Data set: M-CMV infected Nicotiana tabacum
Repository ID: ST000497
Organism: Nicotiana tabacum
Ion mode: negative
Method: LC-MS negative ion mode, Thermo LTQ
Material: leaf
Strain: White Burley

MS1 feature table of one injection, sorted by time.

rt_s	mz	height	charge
324	722.7	3.3e3	-
324	542.5	3.2e3	-
324	607.5	2.7e3	-
324	463.5	2.4e3	-
324	531.6	2.1e3	-
324	895.6	1.8e3	-
324	591.7	1.3e3	-
324	999.6	1.2e3	-
325	520.5	5.3e3	-
325	351.4	3.8e3	-
325	609.0	3.7e3	-
325	692.7	3.4e3	-
325	767.6	3.3e3	-
325	368.4	3.1e3	-
325	456.6	3.0e3	-
325	771.0	2.9e3	-
325	282.5	2.6e3	-
325	746.4	2.0e3	-
325	569.4	1.8e3	-
325	713.6	7.0e3	1
325	818.5	4.1e3	-
325	769.6	4.0e3	-
325	615.7	3.7e3	1
325	735.6	3.6e3	-
325	609.6	3.6e3	-
325	747.0	3.3e3	-
325	677.6	2.4e3	1
325	849.4	2.4e3	-
325	592.8	1.9e3	-
325	394.7	1.9e3	-
325	410.5	1.8e3	-
325	363.4	1.6e3	-
325	633.6	1.3e3	-
325	529.5	7.1e3	1
325	409.2	6.6e3	-
325	541.5	6.6e3	-
325	486.4	6.1e3	-
325	360.5	4.4e3	-
325	727.5	4.1e3	1
325	763.8	3.8e3	-
325	437.5	3.8e3	-
325	412.6	3.2e3	-
325	886.4	3.1e3	-
325	737.6	3.0e3	-
325	982.8	2.9e3	-
325	705.4	2.8e3	-
325	190.5	2.5e3	-
325	640.8	2.3e3	-
325	393.0	2.2e3	-
325	549.6	2.2e3	-
325	971.5	2.0e3	-
325	758.4	1.9e3	-
325	545.6	1.7e3	-
325	543.6	1.6e3	-
326	286.4	5.7e3	-
326	867.3	5.7e3	1
326	439.5	4.6e3	-
326	673.6	4.4e3	-
326	354.5	4.2e3	-
326	741.6	4.0e3	-
326	869.6	3.3e3	1
326	863.1	2.6e3	-
326	362.6	2.6e3	-
326	393.5	2.5e3	-
326	152.1	2.2e3	-
326	898.7	1.7e3	-
326	997.2	1.6e3	-
326	226.2	1.4e3	-
326	451.7	1.3e3	-
326	830.8	2.6e3	-
326	539.5	1.8e3	-
327	877.7	4.0e3	1
327	617.5	3.3e3	1
327	382.6	2.0e3	-
327	903.7	1.9e3	-
327	364.9	1.4e3	-
327	808.7	1.3e3	-
327	859.2	5.5e3	-
327	455.4	5.0e3	-
327	707.1	2.5e3	-
327	501.5	1.9e3	-
327	262.3	4.7e3	-
327	380.5	3.7e3	-
327	827.6	2.8e3	-
327	422.7	2.5e3	-
327	104.0	2.1e3	-
327	146.1	2.0e3	-
327	94.0	2.0e3	-
327	603.3	1.9e3	-
327	852.6	1.9e3	-
327	263.4	1.8e3	-
327	972.0	1.8e3	-
327	564.6	1.8e3	-
328	372.5	4.1e3	-
328	610.8	2.2e3	-
328	601.6	1.4e3	-
328	636.7	5.6e3	-
328	885.8	5.0e3	-
328	721.6	4.9e3	-
328	407.4	3.9e3	-
